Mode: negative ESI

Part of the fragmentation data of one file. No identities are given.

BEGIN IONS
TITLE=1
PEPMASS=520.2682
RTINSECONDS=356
520.2682 100
END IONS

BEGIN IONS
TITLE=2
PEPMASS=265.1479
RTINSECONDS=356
96.9601 100
265.1479 79
END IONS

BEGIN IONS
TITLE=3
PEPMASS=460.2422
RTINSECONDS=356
459.2388 100
460.2422 30
END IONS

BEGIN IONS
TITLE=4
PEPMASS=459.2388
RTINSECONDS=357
459.2388 100
END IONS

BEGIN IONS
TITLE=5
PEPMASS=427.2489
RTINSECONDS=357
202.0788 7
208.0741 12
427.2520 100
END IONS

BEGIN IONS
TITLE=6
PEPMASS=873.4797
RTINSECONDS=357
202.0788 16
297.2226 16
339.2347 5
341.2118 49
355.2297 4
383.2225 100
384.2263 7
415.2488 43
END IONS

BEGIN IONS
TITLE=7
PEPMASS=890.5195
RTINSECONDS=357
890.5193 100
END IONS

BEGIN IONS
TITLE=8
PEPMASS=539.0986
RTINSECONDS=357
539.0984 100
END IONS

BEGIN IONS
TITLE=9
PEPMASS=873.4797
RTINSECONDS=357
873.4797 100
END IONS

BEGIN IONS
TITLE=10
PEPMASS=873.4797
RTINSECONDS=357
202.0788 9
341.2119 12
383.2227 95
384.2251 7
415.2492 100
416.2528 6
459.2407 4
END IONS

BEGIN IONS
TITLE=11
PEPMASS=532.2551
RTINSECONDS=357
202.0788 44
341.2116 49
383.2226 100
415.2491 36
END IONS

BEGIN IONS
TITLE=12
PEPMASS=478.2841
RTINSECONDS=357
61.9884 24
78.9591 13
202.0788 19
279.2329 50
280.2364 59
281.2393 100
478.2845 38
END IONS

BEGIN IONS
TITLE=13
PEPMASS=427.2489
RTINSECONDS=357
427.2489 100
END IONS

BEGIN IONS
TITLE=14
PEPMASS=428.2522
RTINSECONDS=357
208.0740 8
428.2531 100
END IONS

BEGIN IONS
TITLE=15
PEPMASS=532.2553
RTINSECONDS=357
532.2552 100
END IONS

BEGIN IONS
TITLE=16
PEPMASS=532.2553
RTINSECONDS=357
202.0788 33
383.2222 100
415.2487 81
END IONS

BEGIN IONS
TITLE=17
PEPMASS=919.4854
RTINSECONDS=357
919.4854 100
END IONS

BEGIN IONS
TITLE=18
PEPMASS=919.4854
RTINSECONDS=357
341.2118 14
383.2225 100
384.2260 6
415.2489 92
416.2525 7
END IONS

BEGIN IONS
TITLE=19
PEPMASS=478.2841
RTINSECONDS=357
61.9884 13
202.0788 4
253.2174 4
279.2330 38
280.2364 42
281.2394 72
478.2848 100
END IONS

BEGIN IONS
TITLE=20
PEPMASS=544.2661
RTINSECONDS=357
544.2661 100
END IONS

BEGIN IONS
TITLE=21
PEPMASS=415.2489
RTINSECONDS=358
415.2489 100
END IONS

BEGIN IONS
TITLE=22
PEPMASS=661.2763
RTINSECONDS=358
661.2763 100
END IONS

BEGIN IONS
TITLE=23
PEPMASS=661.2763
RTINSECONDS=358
78.9591 17
152.9959 28
171.0064 26
202.0788 4
227.0328 1
245.0434 1
279.2332 4
433.2359 13
507.2726 1
661.2766 100
END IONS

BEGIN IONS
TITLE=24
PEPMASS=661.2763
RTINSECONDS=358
78.9591 16
152.9959 32
171.0064 25
433.2358 10
661.2755 100
END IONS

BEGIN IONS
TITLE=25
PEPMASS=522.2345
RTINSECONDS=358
522.2346 100
END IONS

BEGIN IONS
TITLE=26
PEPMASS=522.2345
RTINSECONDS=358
61.9884 100
202.0788 38
383.2224 74
415.2487 60
END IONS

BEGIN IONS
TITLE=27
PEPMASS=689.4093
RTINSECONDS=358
689.4094 100
END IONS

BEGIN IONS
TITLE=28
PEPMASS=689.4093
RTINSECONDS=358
202.0788 6
456.2463 7
626.4144 5
689.4099 100
END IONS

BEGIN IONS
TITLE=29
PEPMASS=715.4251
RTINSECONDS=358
715.4250 100
END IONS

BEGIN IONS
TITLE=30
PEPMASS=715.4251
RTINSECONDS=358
202.0788 45
279.2327 100
280.2361 73
484.2782 46
652.4290 43
END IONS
